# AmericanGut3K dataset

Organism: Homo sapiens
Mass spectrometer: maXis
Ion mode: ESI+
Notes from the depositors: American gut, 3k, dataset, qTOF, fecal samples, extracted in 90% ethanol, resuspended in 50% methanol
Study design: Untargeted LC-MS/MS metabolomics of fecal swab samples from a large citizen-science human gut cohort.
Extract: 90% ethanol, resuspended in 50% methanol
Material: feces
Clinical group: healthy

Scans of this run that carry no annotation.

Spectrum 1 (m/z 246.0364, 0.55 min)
# VS, > 50 %
246.0390
# S, 15–50 %
118.0836
# M, 4–15 %
116.0713, 120.0731, 121.0274, 122.0321, 139.0375, 158.0941, 175.1132, 185.1222, 186.0158, 194.0829, 211.1323, 216.0410, 224.9826, 229.0651, 244.0964

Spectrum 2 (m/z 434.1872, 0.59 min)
# VS, > 50 %
434.1871
# M, 4–15 %
86.0594, 93.0721, 127.0886, 159.0625, 169.0970, 201.0694, 209.0711, 226.1557, 237.0558, 275.1531, 276.0151, 304.1091, 343.3867, 346.6951, 371.9778, 392.1932, 409.0595

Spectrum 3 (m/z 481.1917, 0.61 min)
# VS, > 50 %
481.1898
# M, 4–15 %
180.9496, 200.1148, 216.0882, 275.0653, 281.0512, 281.9660, 291.9101, 315.7425, 357.0207, 359.1806, 363.0804, 396.4652, 401.0291, 403.0952, 421.1579, 422.1895, 438.1862

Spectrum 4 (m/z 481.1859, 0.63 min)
# VS, > 50 %
481.1905
# S, 15–50 %
463.1783
# M, 4–15 %
81.0349, 145.9972, 179.0077, 210.0491, 217.0331, 259.1360, 268.0212, 277.9442, 292.1244, 300.9471, 319.9905, 332.1002, 367.0102, 367.7860, 404.9238, 421.9528

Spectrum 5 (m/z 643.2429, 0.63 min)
# VS, > 50 %
643.2404
# M, 4–15 %
192.0461, 213.0562, 246.0337, 262.0304, 321.1053, 330.1074, 331.1113, 363.1209, 426.0399, 460.5343, 464.7861, 465.1538, 550.4799, 557.0521, 602.7560, 625.2361, 641.0157

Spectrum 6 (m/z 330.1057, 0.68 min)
# VS, > 50 %
330.1063
# S, 15–50 %
321.1068
# M, 4–15 %
131.0700, 148.0403, 164.0735, 168.0567, 168.1377, 176.9400, 181.0437, 211.0541, 220.0604, 234.9417, 235.0480, 240.0641, 265.0289, 271.1173, 304.9609, 328.0214

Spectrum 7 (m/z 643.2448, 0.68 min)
# VS, > 50 %
643.2406
# M, 4–15 %
221.0666, 223.1077, 230.9875, 232.9648, 277.0298, 290.0783, 321.1027, 365.0741, 389.1334, 400.8302, 414.7217, 424.1392, 458.1340, 496.1003, 515.1554, 569.5645, 617.6204

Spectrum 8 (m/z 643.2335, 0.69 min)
# VS, > 50 %
643.2388
# M, 4–15 %
143.0717, 155.0709, 223.1127, 236.9849, 328.0111, 330.1018, 409.0467, 417.1174, 435.0939, 481.1763, 490.9872, 525.0943, 578.9670, 579.9233, 583.2239, 597.6943, 640.2684

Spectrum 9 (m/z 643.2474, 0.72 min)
# VS, > 50 %
643.2419
# M, 4–15 %
97.0312, 129.0527, 181.1022, 229.0675, 240.0837, 330.1125, 331.1093, 363.0998, 364.8974, 387.4233, 387.7062, 442.0577, 534.8560, 598.8541, 614.8879, 629.0560, 640.9988

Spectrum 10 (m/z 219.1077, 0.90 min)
# VS, > 50 %
217.1065, 219.1071
# S, 15–50 %
90.0536, 121.0097, 149.0118, 178.9882, 188.0253, 202.1133, 208.0268
# M, 4–15 %
91.9205, 95.0479, 134.9531, 144.0693, 161.0810, 179.0831, 184.0914, 212.9991, 217.0743

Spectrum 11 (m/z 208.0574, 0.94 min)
# VS, > 50 %
146.0591
# M, 4–15 %
84.0788, 84.9589, 87.0426, 89.0616, 121.0369, 128.0475, 131.0028, 145.9392, 146.0359, 147.0623, 163.0990, 164.0725, 181.0475, 184.9689, 185.0227, 190.0485, 191.0916

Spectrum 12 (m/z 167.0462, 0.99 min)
# VS, > 50 %
167.0431
# S, 15–50 %
84.9608, 125.9845
# M, 4–15 %
102.9707, 112.0382, 122.0227, 140.0336, 143.9996, 149.0862, 152.9789, 162.0087, 164.0123

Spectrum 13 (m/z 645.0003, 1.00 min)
# VS, > 50 %
645.0091
# S, 15–50 %
147.0413, 152.0961, 341.2258, 346.7984, 373.0016, 416.9958, 421.1570, 495.1473, 503.8461, 507.0394, 516.9871, 537.0586, 543.0721, 622.0315, 623.5959, 643.1461
# M, 4–15 %
505.2204

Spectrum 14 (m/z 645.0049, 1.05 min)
# VS, > 50 %
290.2643, 395.4411, 429.2449, 541.0036, 634.0831, 645.0137
# S, 15–50 %
257.8784, 298.8719, 379.9181, 432.8321, 433.0622, 468.9451, 481.1607, 513.9149, 522.9283, 528.9541, 546.8641, 643.2602

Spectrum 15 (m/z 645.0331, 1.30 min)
# VS, > 50 %
227.0268, 548.6029, 571.8526, 643.2646
# S, 15–50 %
271.9861, 318.9997, 328.9275, 359.9547, 383.1137, 389.9672, 405.5005, 411.8755, 418.8512, 444.8950, 447.0777, 481.8791, 571.9679, 598.9332

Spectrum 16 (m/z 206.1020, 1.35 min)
# VS, > 50 %
188.0710
# S, 15–50 %
118.0674, 146.0589
# M, 4–15 %
84.9592, 132.0829, 141.0577, 143.0720, 144.0777, 149.1322, 159.0915, 184.9535, 189.0708, 191.0669, 204.0502

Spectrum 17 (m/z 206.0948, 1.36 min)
# VS, > 50 %
188.0695
# S, 15–50 %
144.0804, 146.0611
# M, 4–15 %
117.0716, 120.9803, 131.0021, 135.1175, 142.0631, 143.0752, 159.0805, 159.1061, 170.0611

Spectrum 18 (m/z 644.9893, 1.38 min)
# VS, > 50 %
80.9431, 166.0262, 246.9153, 331.2099, 334.7033, 396.9971, 405.0915, 440.9683, 443.9604, 456.8417, 482.0406, 515.8626, 525.8649, 538.8752, 573.7953, 642.8480, 643.2281, 643.2656

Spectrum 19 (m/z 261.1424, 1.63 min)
# VS, > 50 %
86.0945, 132.0998, 231.0303, 235.0090
# S, 15–50 %
153.1054, 179.0691, 199.1230, 205.0469, 214.0397, 214.9871, 217.1917, 232.0274, 246.0577

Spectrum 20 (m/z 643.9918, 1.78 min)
# VS, > 50 %
252.0394, 272.8499, 278.0652, 291.1358, 319.9651, 353.1721, 360.9158, 361.1954, 374.9174, 384.4192, 415.9581, 457.1183, 472.1541, 502.5787, 503.9860, 530.9523, 555.8704, 602.0120

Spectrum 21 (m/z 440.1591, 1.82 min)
# VS, > 50 %
440.1573
# M, 4–15 %
130.9684, 148.0365, 169.0382, 185.0780, 189.0619, 219.0154, 220.0150, 227.1971, 235.0504, 240.0492, 253.0541, 259.1121, 300.0987, 303.0129, 304.0781, 410.1403, 418.0296

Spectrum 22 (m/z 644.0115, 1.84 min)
# VS, > 50 %
644.0107
# M, 4–15 %
115.0380, 129.0573, 306.9445, 383.9577, 401.0784, 455.9906, 469.5335, 503.0817, 505.1604, 528.0229, 528.1448, 532.2034, 556.7220, 562.0067, 583.9846, 628.0580, 640.9916

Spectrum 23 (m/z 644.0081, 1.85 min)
# VS, > 50 %
644.0115
# M, 4–15 %
158.1090, 197.0711, 281.1952, 309.9577, 329.0058, 406.1500, 453.1199, 463.5588, 479.0421, 518.9117, 520.0443, 597.9570, 599.9249, 600.9946, 605.1295, 625.1174

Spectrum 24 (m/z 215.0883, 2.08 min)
# VS, > 50 %
215.0879
# M, 4–15 %
91.0550, 120.0903, 123.0661, 131.9254, 136.0210, 139.9962, 156.0104, 160.0719, 169.0780, 196.1172, 197.1142, 199.0788

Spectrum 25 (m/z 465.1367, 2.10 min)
# VS, > 50 %
465.1365
# M, 4–15 %
134.9565, 138.0923, 149.0128, 207.0404, 270.1366, 274.1284, 292.1559, 295.1908, 333.8411, 354.0965, 385.2071, 388.8759, 399.0463, 404.1377, 420.1431, 462.1706, 463.2272

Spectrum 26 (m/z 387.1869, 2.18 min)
# VS, > 50 %
387.1899
# S, 15–50 %
230.9815, 297.1581
# M, 4–15 %
123.0592, 144.1031, 192.0361, 195.0601, 200.1369, 215.1477, 243.1461, 283.0898, 287.1375, 311.0652, 334.9691, 358.0275, 369.1136, 385.1467, 385.2218

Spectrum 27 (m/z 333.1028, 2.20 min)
# VS, > 50 %
275.1091
# S, 15–50 %
118.0548, 149.0589, 160.9918, 163.1250, 172.1302, 182.0849, 200.1293, 221.0671, 248.0772, 251.0930, 269.1375, 331.1633
# M, 4–15 %
116.0974, 153.0778, 169.0154, 250.9232, 265.0682

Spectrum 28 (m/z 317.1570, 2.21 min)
# VS, > 50 %
87.0444, 317.1582
# S, 15–50 %
89.0502, 118.0764, 174.9973, 178.0087, 225.1622, 241.1758, 248.0962, 259.1112, 261.1250, 263.1495, 273.1290, 281.1492, 282.2047, 292.0437, 293.8921, 298.1651

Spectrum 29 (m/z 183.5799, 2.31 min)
# VS, > 50 %
161.0655
# S, 15–50 %
139.0525, 145.0174
# M, 4–15 %
98.9726, 100.9915, 113.9615, 119.0025, 126.0436, 148.0548, 155.0229, 159.9675, 162.0654, 163.0297, 181.0347

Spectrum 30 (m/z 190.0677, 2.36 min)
# VS, > 50 %
190.0675
# M, 4–15 %
126.0448, 139.0494, 145.0208, 147.0343, 148.0387, 152.0607, 153.0926, 159.8966, 161.0646, 167.9846, 168.0569, 177.2225
# W, ≤ 4 %
136.9613, 161.0854, 167.9576, 175.9834, 181.0385

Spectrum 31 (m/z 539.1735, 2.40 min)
# VS, > 50 %
539.1741
# M, 4–15 %
89.0577, 251.9045, 259.0032, 263.0385, 274.0444, 279.0771, 314.0812, 322.0659, 419.1221, 419.2110, 431.0424, 431.9352, 441.0238, 444.2849, 455.1942, 467.9913, 482.8700

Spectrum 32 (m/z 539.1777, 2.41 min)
# VS, > 50 %
539.1729
# M, 4–15 %
109.0048, 134.9968, 142.9369, 154.9791, 190.9769, 239.0486, 240.0555, 354.2156, 411.4557, 415.2419, 477.2852, 484.2682, 504.6554, 507.3295, 517.0673, 522.2711, 523.2239

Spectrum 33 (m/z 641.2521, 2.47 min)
# VS, > 50 %
371.2267
# S, 15–50 %
89.0609, 133.0860, 271.0296, 372.2289
# M, 4–15 %
156.0100, 177.1105, 327.2019

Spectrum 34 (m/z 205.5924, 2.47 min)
# VS, > 50 %
161.0651, 183.0786
# S, 15–50 %
145.0192, 163.0265
# M, 4–15 %
117.0377, 126.0437, 139.0533, 146.0243, 149.0626, 156.0106, 160.0543, 161.0133, 181.0401, 184.0771, 195.0574

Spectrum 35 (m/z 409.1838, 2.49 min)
# VS, > 50 %
407.1880
# M, 4–15 %
349.1815, 409.1872

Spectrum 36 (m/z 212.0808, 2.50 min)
# VS, > 50 %
183.0777, 212.0808
# S, 15–50 %
161.0691
# M, 4–15 %
133.1056, 135.0522, 139.0551, 139.1634, 147.0346, 148.0551, 152.9853, 161.0143, 161.0369, 170.0894, 175.0890, 184.0717, 190.0690, 195.1203, 203.0819

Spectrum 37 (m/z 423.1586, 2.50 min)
# VS, > 50 %
421.1670, 423.1564
# M, 4–15 %
163.0247, 251.0848, 277.0947, 335.1317, 363.1617

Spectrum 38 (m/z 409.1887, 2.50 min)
# VS, > 50 %
407.1885
# M, 4–15 %
349.1836, 409.1920

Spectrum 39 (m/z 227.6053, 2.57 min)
# VS, > 50 %
183.0771, 205.0914, 207.0555
# S, 15–50 %
145.0177, 161.0662, 163.0276, 181.0359, 189.0430
# M, 4–15 %
118.9993, 126.0427, 139.0542, 148.0571, 152.0601, 162.0656, 196.0852, 205.0410, 206.0979, 225.0618

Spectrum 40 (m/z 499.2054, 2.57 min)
# VS, > 50 %
453.2010
# S, 15–50 %
251.0820, 454.1978, 497.2611
# M, 4–15 %
163.0244, 189.0430, 207.0520, 233.0702, 277.0898, 321.1158, 365.1495, 409.1762, 455.1962, 479.2353

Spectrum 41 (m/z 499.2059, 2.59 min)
# VS, > 50 %
453.2018
# S, 15–50 %
454.2016, 497.2574
# M, 4–15 %
145.0170, 189.0451, 207.0548, 225.0614, 233.0691, 251.0808, 277.0981, 303.1057, 365.1495, 409.1705, 437.2365, 438.2378, 453.1527, 455.2045, 479.2400

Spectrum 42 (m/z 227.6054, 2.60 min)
# VS, > 50 %
205.0900
# S, 15–50 %
121.0984, 139.0512, 161.0648, 163.0265, 183.0769, 189.0440, 207.0518
# M, 4–15 %
89.0583, 126.0433, 142.9998, 145.0168, 145.0998, 163.1135, 174.0791, 181.0373, 190.8780, 205.0380

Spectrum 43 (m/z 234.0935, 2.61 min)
# VS, > 50 %
234.0940
# S, 15–50 %
161.0640, 183.0760, 205.0926
# M, 4–15 %
126.0459, 133.0877, 139.0514, 143.9294, 146.0411, 147.0343, 148.0551, 159.0514, 160.0419, 178.9974, 182.0545, 204.0897, 205.0169, 206.0957

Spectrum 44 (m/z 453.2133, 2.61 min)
# VS, > 50 %
451.2142
# M, 4–15 %
393.2090, 453.2149

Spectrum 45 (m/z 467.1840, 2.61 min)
# VS, > 50 %
465.1935, 467.1884
# M, 4–15 %
207.0564, 221.0814, 233.0738, 243.9662, 349.1782, 381.1156, 407.1831

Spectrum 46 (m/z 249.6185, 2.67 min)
# VS, > 50 %
205.0907, 227.1035
# S, 15–50 %
145.0183, 161.0654, 163.0275, 183.0760, 189.0413, 207.0538, 233.0695
# M, 4–15 %
139.0521, 148.0570, 174.0731, 181.0341, 196.0857, 218.0999, 225.0634, 228.1069

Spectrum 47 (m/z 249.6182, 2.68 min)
# VS, > 50 %
207.0541, 227.1039
# S, 15–50 %
161.0630, 163.0259, 183.0794, 189.0445, 205.0918, 233.0692
# M, 4–15 %
89.0600, 126.0428, 139.0524, 145.0156, 174.0726, 181.0382, 218.0985, 225.0625, 226.0661, 228.1081

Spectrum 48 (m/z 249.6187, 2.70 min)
# VS, > 50 %
205.0904, 207.0528, 227.1047
# S, 15–50 %
145.0182, 161.0635, 163.0278, 183.0762, 189.0439, 233.0706
# M, 4–15 %
139.0513, 152.0574, 174.0742, 177.0402, 181.0391, 191.0429, 196.0864, 225.0590, 234.0691

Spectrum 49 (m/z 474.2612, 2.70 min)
# VS, > 50 %
459.2800
# S, 15–50 %
89.0597, 133.0855, 177.1115
# M, 4–15 %
221.1384, 460.2835

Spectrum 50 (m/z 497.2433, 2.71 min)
# VS, > 50 %
495.2415
# M, 4–15 %
437.2363, 497.2411

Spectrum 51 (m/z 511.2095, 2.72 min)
# VS, > 50 %
511.2104
# S, 15–50 %
509.2179
# M, 4–15 %
145.0221, 189.0394, 207.0589, 245.9109, 267.1174, 277.0937, 278.0905, 322.0708, 363.1450, 375.1845, 413.1300, 454.2172, 503.7431
# W, ≤ 4 %
252.0823, 402.0299, 477.1140

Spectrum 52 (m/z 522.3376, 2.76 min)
# VS, > 50 %
503.3061, 520.3325
# S, 15–50 %
89.0597, 133.0857, 177.1116, 504.3090
# M, 4–15 %
221.1375, 505.3118, 522.3368

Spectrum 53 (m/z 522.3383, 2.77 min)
# VS, > 50 %
133.0855, 503.3061, 520.3330
# S, 15–50 %
89.0597, 177.1114, 504.3097
# M, 4–15 %
221.1375, 265.1643, 505.3116, 522.3368

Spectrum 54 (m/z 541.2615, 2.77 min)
# VS, > 50 %
541.2612
# W, ≤ 4 %
166.0176, 206.2075, 251.0825, 261.1069, 273.1276, 276.0342, 316.1540, 386.1342, 480.4288, 487.6635, 508.0123, 515.0964, 521.7806, 522.6692, 523.2811, 532.6680, 539.2666

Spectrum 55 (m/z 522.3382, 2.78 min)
# VS, > 50 %
89.0596, 133.0856, 503.3062, 520.3331
# S, 15–50 %
177.1114, 504.3097
# M, 4–15 %
221.1379, 265.1641, 505.3112, 522.3373

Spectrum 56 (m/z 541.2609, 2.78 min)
# VS, > 50 %
539.2672, 541.2647
# M, 4–15 %
481.2597

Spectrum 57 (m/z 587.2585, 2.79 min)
# VS, > 50 %
541.2544
# S, 15–50 %
542.2553, 585.3022
# M, 4–15 %
163.0268, 233.0669, 251.0772, 277.0988, 321.1190, 409.1713, 454.2153, 497.2220, 498.2386, 525.2822, 543.2581, 567.2916, 585.2574

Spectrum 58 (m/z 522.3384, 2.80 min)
# VS, > 50 %
133.0854, 503.3057, 520.3327
# S, 15–50 %
89.0595, 177.1114, 504.3093
# M, 4–15 %
221.1371, 265.1631, 505.3109, 522.3399

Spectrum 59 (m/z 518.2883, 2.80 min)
# VS, > 50 %
503.3059
# S, 15–50 %
89.0597, 133.0854, 177.1114, 504.3095
# M, 4–15 %
221.1375

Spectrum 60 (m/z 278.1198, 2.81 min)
# VS, > 50 %
278.1216
# S, 15–50 %
227.1053
# M, 4–15 %
87.0425, 91.0553, 121.0850, 126.0486, 139.0478, 155.0463, 159.0520, 163.0248, 176.1030, 183.0741, 203.0722, 225.0893, 237.0276, 251.0762, 256.1003, 256.9373
